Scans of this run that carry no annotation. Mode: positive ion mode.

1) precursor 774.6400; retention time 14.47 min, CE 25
m/z 86.097(3);184.073(100);774.632(16)

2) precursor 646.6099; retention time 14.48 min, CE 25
m/z 252.268(2);264.268(18);278.284(3);279.287(1);282.279(3);296.292(1);628.638(1);646.609(100)

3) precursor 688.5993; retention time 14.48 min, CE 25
m/z 81.070(66);83.086(50);89.060(94);91.057(36);95.086(91);97.102(57);109.101(70);133.086(83);184.073(91);197.147(29);227.900(27);240.095(35);361.030(50);363.026(34);535.931(34);647.613(100)

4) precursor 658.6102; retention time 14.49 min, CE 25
m/z 658.609(100)

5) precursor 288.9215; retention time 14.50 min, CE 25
m/z 90.977(100);220.934(59)

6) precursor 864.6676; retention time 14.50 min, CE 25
m/z 86.097(2);120.966(1);146.981(5);164.008(1);184.073(5);659.612(1);680.628(1);681.636(4);701.642(1);723.626(1);737.533(1);805.614(7);821.594(1);864.673(100)

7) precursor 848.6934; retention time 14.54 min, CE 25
m/z 184.073(2);848.692(100)

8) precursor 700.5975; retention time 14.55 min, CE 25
m/z 109.101(3);184.072(4);337.350(3);415.318(4);601.564(3);700.604(100)

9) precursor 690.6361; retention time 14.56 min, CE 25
m/z 184.073(4);690.636(100)

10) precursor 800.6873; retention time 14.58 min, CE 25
m/z 86.097(3);184.073(100);800.680(6)

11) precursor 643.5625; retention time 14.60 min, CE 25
m/z 81.069(1);123.026(1);264.266(2);292.299(1);293.299(1);643.554(100)

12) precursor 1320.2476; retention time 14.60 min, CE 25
m/z 658.610(55);684.625(100)

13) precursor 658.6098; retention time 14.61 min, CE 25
m/z 658.608(100)

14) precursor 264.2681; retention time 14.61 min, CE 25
m/z 82.066(1);264.268(100)

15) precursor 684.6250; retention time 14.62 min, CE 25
m/z 359.027(1);684.624(100)

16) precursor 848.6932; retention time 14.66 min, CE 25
m/z 184.073(2);848.691(100)

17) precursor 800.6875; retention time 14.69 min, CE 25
m/z 86.097(3);184.073(100);800.688(6)

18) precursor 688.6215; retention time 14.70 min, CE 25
m/z 688.620(100)

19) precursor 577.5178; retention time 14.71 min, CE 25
m/z 81.070(12);83.086(12);85.101(7);93.070(2);95.086(20);97.101(10);107.086(2);109.101(13);111.117(5);121.101(8);123.117(6);125.132(2);135.116(6);137.132(2);149.132(3);151.148(2);165.163(1);239.093(1);239.236(7);247.241(3);265.251(8);577.516(100)

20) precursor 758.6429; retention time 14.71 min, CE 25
m/z 86.097(3);184.073(100);299.061(3);369.351(3)

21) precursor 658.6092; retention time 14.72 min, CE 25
m/z 658.609(100)

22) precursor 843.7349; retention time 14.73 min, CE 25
m/z 86.097(3);184.073(100);185.076(3)

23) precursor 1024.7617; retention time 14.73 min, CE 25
m/z 862.709(1);1024.760(100)

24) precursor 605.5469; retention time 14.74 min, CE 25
m/z 81.070(1);83.086(1);95.086(1);97.101(1);109.101(1);264.268(1);265.271(1);605.546(100)

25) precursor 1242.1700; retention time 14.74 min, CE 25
m/z 86.097(2);146.981(5);213.752(5);605.543(3);606.549(4);658.609(84);659.613(100)

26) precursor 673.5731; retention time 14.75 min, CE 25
m/z 313.274(1);335.253(1);605.542(1);673.568(100)

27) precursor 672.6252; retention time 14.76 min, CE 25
m/z 672.625(100)

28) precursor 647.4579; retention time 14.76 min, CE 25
m/z 441.290(13);647.456(100)

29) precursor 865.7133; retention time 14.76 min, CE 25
m/z 86.096(15);146.981(14);642.655(2);682.646(100);806.637(87);865.708(52)

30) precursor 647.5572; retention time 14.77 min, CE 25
m/z 647.557(100)

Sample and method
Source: Homo sapiens
Mass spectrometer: ABI Sciex 6600 TripleTOF
Material: Cultured cells
Genotype: circLARP2 knockout
Strain: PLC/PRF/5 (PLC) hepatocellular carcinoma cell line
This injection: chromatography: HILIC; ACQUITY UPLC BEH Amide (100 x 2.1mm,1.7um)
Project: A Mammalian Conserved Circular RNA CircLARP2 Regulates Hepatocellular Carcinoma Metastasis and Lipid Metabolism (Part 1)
